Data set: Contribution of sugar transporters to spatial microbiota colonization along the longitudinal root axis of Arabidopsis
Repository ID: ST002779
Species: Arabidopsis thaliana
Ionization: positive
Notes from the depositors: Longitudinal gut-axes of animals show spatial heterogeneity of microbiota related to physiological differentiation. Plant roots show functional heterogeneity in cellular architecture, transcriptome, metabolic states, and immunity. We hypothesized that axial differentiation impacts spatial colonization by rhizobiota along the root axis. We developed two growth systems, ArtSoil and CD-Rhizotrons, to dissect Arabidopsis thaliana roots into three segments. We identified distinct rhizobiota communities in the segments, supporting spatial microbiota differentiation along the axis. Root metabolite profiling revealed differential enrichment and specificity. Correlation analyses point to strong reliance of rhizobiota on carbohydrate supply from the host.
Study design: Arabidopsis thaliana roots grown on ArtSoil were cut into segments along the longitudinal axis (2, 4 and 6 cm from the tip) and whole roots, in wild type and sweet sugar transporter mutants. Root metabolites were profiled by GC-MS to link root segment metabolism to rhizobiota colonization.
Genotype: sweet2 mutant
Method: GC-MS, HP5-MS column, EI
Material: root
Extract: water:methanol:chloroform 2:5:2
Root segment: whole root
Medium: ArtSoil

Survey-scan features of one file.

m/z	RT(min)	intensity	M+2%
503.1	22.88	2.7e4	-
343.3	23.33	2.8e4	7
129.1	23.33	2.7e4	-
382.4	23.33	2.7e4	8
83.1	23.52	4.8e4	-
129.0	23.52	3.5e4	-
255.2	23.52	3.2e4	17
394.4	23.52	2.9e4	8
217.1	23.68	4.3e4	-
393.2	23.68	3.7e4	19
73.1	23.69	6.6e4	-
221.1	23.71	7.2e4	14
355.1	23.71	6.8e4	25
281.0	23.71	6.4e4	19
295.1	23.71	2.6e4	20
429.1	23.71	4.7e4	-
129.1	23.92	2.1e5	20
121.1	23.92	7.2e4	-
145.1	23.92	7.1e4	-
73.1	23.92	6.9e4	-
95.1	23.92	6.8e4	-
255.2	23.92	6.4e4	10
356.3	23.92	6.0e4	-
75.0	23.92	6.0e4	-
107.1	23.92	5.9e4	-
119.1	23.92	5.9e4	-
133.1	23.92	5.3e4	-
159.1	23.92	5.3e4	-
161.1	23.92	5.1e4	-
81.1	23.92	5.1e4	-
105.1	23.92	4.7e4	-
109.1	23.92	4.4e4	-
160.1	23.92	4.1e4	-
217.1	23.92	3.9e4	18
163.1	23.92	3.9e4	26
143.1	23.92	3.8e4	-
120.1	23.92	3.5e4	-
213.1	23.92	3.4e4	-
149.1	23.92	3.4e4	-
93.1	23.92	3.4e4	-
85.1	23.92	3.2e4	-
71.1	23.92	3.2e4	-
69.1	23.92	3.1e4	-
79.1	23.92	2.9e4	-
91.1	23.92	2.9e4	-
203.2	23.92	2.6e4	-
396.4	23.93	2.4e5	6
357.4	23.93	2.2e5	4
486.5	23.93	9.7e4	12
381.4	23.93	9.4e4	8
275.3	23.93	4.4e4	4
135.1	23.93	4.1e4	-
471.4	23.93	3.0e4	11
173.1	23.93	2.9e4	-
355.1	24.67	4.0e4	-
221.1	24.68	4.5e4	14
281.0	24.68	4.2e4	20
429.1	24.68	2.8e4	-
221.1	25.84	3.3e4	16
355.1	25.85	2.7e4	23
